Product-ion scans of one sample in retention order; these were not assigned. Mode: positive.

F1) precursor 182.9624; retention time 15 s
{116.9885, 8%}
{134.9988, 57%}
{144.9828, 7%}
{153.0095, 39%}
{158.9722, 100%}
{162.9938, 65%}
{163.9946, 10%}
{170.9855, 8%}
{172.9779, 11%}
{176.9827, 60%}

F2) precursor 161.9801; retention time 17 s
{60.0813, 5%}
{103.0390, 6%}
{132.0809, 4%}
{138.9640, 8%}
{156.9749, 100%}
{157.9756, 7%}
{161.9799, 3%}

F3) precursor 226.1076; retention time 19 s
{55.0548, 31%}
{83.0493, 12%}
{87.0442, 17%}
{96.0446, 14%}
{101.0597, 49%}
{108.0446, 58%}
{126.0551, 86%}
{172.9526, 17%}
{184.9699, 16%}
{226.1059, 100%}

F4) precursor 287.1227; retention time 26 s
{70.0656, 7%}
{87.0444, 8%}
{101.0600, 12%}
{116.0703, 12%}
{128.0705, 11%}
{130.0862, 11%}
{142.0865, 9%}
{170.0806, 8%}
{197.1273, 7%}
{287.1243, 100%}

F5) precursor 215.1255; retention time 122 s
{52.0420, 6%}
{59.0022, 5%}
{84.9598, 29%}
{132.8721, 7%}
{157.0260, 44%}
{158.9278, 23%}
{176.9389, 30%}
{204.9331, 14%}
{215.1256, 100%}

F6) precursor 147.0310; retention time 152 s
{91.0543, 24%}
{97.0076, 4%}
{119.0492, 61%}
{122.0193, 8%}
{124.0150, 100%}
{142.0256, 8%}

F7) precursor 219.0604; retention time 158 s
{71.0367, 3%}
{83.0855, 5%}
{147.1166, 5%}
{175.0729, 5%}
{182.1541, 7%}
{191.0671, 4%}
{200.1643, 6%}
{201.0511, 5%}
{209.0760, 11%}
{219.0606, 100%}

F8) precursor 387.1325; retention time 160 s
{83.9688, 5%}
{133.9524, 6%}
{177.0067, 6%}
{179.8787, 7%}
{213.0430, 31%}
{220.8427, 6%}
{221.1010, 6%}
{231.0546, 100%}
{249.0649, 25%}
{387.1309, 16%}

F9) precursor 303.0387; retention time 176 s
{55.0097, 6%}
{57.0340, 17%}
{159.0653, 100%}
{236.9889, 8%}

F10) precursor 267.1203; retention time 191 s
{107.0492, 50%}
{145.0647, 15%}
{171.0327, 9%}
{189.0430, 6%}
{221.0966, 16%}
{227.0590, 57%}
{245.0701, 87%}
{249.0904, 12%}
{263.0804, 41%}
{267.1204, 100%}

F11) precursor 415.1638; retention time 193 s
{227.0591, 34%}
{245.0698, 100%}
{246.0733, 5%}
{263.0803, 42%}
{415.1643, 26%}

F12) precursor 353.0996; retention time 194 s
{60.0692, 3%}
{84.0808, 11%}
{127.0738, 3%}
{141.9353, 4%}
{163.9221, 3%}
{196.0969, 16%}
{289.1909, 7%}
{309.9743, 4%}
{310.0794, 4%}
{353.0998, 100%}

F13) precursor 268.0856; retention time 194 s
{107.0492, 10%}
{145.0647, 4%}
{171.0329, 8%}
{209.0478, 6%}
{221.0960, 4%}
{227.0593, 57%}
{245.0699, 100%}
{246.0728, 4%}
{249.0904, 6%}
{263.0807, 35%}

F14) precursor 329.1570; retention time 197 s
{53.9025, 5%}
{86.0599, 8%}
{124.8629, 4%}
{237.0901, 6%}
{239.1079, 9%}
{283.0977, 15%}
{299.9655, 5%}
{311.0902, 7%}
{313.2085, 5%}
{329.1576, 100%}

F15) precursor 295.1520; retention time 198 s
{53.0419, 6%}
{93.1160, 6%}
{107.0490, 10%}
{124.9768, 7%}
{221.0954, 9%}
{231.0809, 13%}
{249.0910, 100%}
{250.0943, 12%}
{277.0845, 8%}
{295.1524, 40%}

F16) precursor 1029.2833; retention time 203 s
{91.8645, 7%}
{307.0628, 8%}
{325.0752, 43%}
{343.0854, 37%}
{369.0648, 100%}
{370.0698, 10%}
{387.0750, 74%}
{538.6716, 7%}
{699.1861, 9%}
{800.2064, 7%}

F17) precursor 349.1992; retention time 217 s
{50.2732, 5%}
{57.8151, 5%}
{62.2051, 5%}
{74.6734, 5%}
{76.7905, 5%}
{113.2069, 6%}
{166.0936, 6%}
{203.3327, 6%}
{216.5326, 6%}
{349.1967, 100%}

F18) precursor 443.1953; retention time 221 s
{223.0653, 4%}
{241.0748, 32%}
{259.0853, 100%}
{260.0892, 9%}
{277.0960, 46%}
{443.1948, 27%}

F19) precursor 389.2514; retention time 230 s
{71.9200, 5%}
{86.0600, 8%}
{104.0705, 15%}
{389.2508, 100%}

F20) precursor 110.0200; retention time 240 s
{67.0546, 9%}
{72.9374, 3%}
{77.9991, 12%}
{81.0701, 3%}
{87.0041, 100%}
{88.0040, 3%}
{96.0094, 7%}

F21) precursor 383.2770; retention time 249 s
{61.9006, 3%}
{239.8455, 4%}
{240.0852, 4%}
{241.9593, 4%}
{349.1972, 4%}
{383.2792, 100%}

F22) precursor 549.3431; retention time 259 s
{56.0262, 5%}
{222.9114, 8%}
{299.1767, 36%}
{300.1837, 100%}
{368.6793, 7%}
{425.2654, 9%}
{549.3407, 20%}

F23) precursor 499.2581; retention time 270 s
{251.0964, 6%}
{269.1064, 32%}
{287.1170, 100%}
{288.1205, 9%}
{305.1276, 74%}
{499.2587, 21%}

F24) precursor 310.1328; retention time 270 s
{213.0798, 8%}
{239.0959, 9%}
{251.0955, 11%}
{269.1063, 53%}
{287.1170, 100%}
{288.1208, 8%}
{305.1278, 79%}
{306.1319, 5%}

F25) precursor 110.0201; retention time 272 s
{55.0548, 6%}
{67.0547, 14%}
{72.9374, 4%}
{77.9991, 14%}
{81.0702, 5%}
{87.0042, 100%}
{88.0045, 4%}
{90.9478, 4%}
{96.0095, 9%}
{105.0035, 3%}

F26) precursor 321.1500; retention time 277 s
{258.1598, 13%}
{290.1490, 33%}
{305.3679, 5%}
{306.1285, 5%}
{321.1494, 100%}

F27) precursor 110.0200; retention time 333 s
{72.9373, 4%}
{77.9989, 14%}
{87.0041, 100%}
{88.0042, 5%}
{96.0093, 9%}

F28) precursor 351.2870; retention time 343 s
{51.9338, 5%}
{90.9767, 8%}
{126.9733, 6%}
{170.8915, 6%}
{283.7740, 7%}
{351.2874, 100%}

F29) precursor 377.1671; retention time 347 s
{56.9653, 40%}
{152.9517, 13%}
{170.9631, 28%}
{188.9745, 16%}
{281.1788, 26%}
{295.1940, 38%}
{299.1886, 57%}
{317.1992, 28%}
{359.1561, 18%}
{377.1664, 100%}

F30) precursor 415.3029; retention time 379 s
{78.9369, 2%}
{90.9768, 3%}
{115.0367, 41%}
{119.0854, 5%}
{172.0368, 2%}
{215.7904, 2%}
{250.1019, 2%}
{415.3032, 100%}

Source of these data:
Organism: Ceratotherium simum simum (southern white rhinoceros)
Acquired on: Q Exactive
Run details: health: healthy; method: C18 reverse phase, positive ESI, Q Exactive; sex: female; latitude and longitude as deposited: 32.88 N, 117.23 W; setting: zoo; extract: methanol-water (1:1); material: feces
Dataset: SD Zoo - Rhino fecal samples 2019
